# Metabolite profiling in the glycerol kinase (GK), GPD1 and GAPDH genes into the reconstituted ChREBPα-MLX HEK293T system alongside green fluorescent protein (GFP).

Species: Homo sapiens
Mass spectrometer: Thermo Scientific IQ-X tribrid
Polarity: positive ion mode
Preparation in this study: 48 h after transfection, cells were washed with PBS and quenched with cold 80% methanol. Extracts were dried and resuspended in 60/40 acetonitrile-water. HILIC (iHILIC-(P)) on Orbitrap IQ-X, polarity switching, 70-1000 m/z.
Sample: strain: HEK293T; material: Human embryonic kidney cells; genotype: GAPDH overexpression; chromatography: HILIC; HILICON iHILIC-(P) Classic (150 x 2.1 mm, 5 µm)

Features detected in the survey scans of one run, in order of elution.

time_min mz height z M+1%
2.73 163.097 4.1e5 1 8
2.73 102.128 3.9e5 - -
2.73 191.092 3.8e5 - -
2.73 219.134 3.8e5 - -
2.73 125.071 3.2e5 - -
2.73 316.187 3.2e5 1 13
2.73 289.238 3.1e5 - -
2.73 274.140 2.9e5 - -
2.73 250.051 2.9e5 - -
2.73 99.055 2.8e5 - -
2.73 166.098 2.8e5 1 11
2.73 81.045 2.7e5 - -
2.73 160.043 2.6e5 - -
2.73 312.192 2.3e5 - -
2.73 277.101 2.3e5 1 17
2.73 231.084 2.0e5 - -
2.73 204.087 2.0e5 - -
2.73 92.037 2.0e5 - -
2.73 250.129 1.8e5 - -
2.73 171.077 1.7e5 - -
2.73 142.086 1.4e5 - -
2.73 212.165 1.4e5 - -
2.73 100.076 1.2e5 - -
2.73 300.156 1.2e5 - -
2.73 247.058 1.1e5 - -
2.73 103.039 1.0e5 - -
2.73 371.316 1.0e5 - -
2.73 235.119 9.0e4 - -
2.73 120.102 7.9e4 - -
2.73 119.090 7.3e4 - -
2.73 293.096 6.6e4 - -
2.73 280.097 6.3e4 - -
2.73 172.043 6.2e4 - -
2.73 219.080 6.2e4 - -
2.73 130.050 5.8e4 - -
2.73 289.140 5.7e4 - -
2.73 330.166 5.7e4 - -
2.73 221.096 5.5e4 - -
2.73 143.118 5.4e4 - -
2.73 421.174 5.4e4 - -
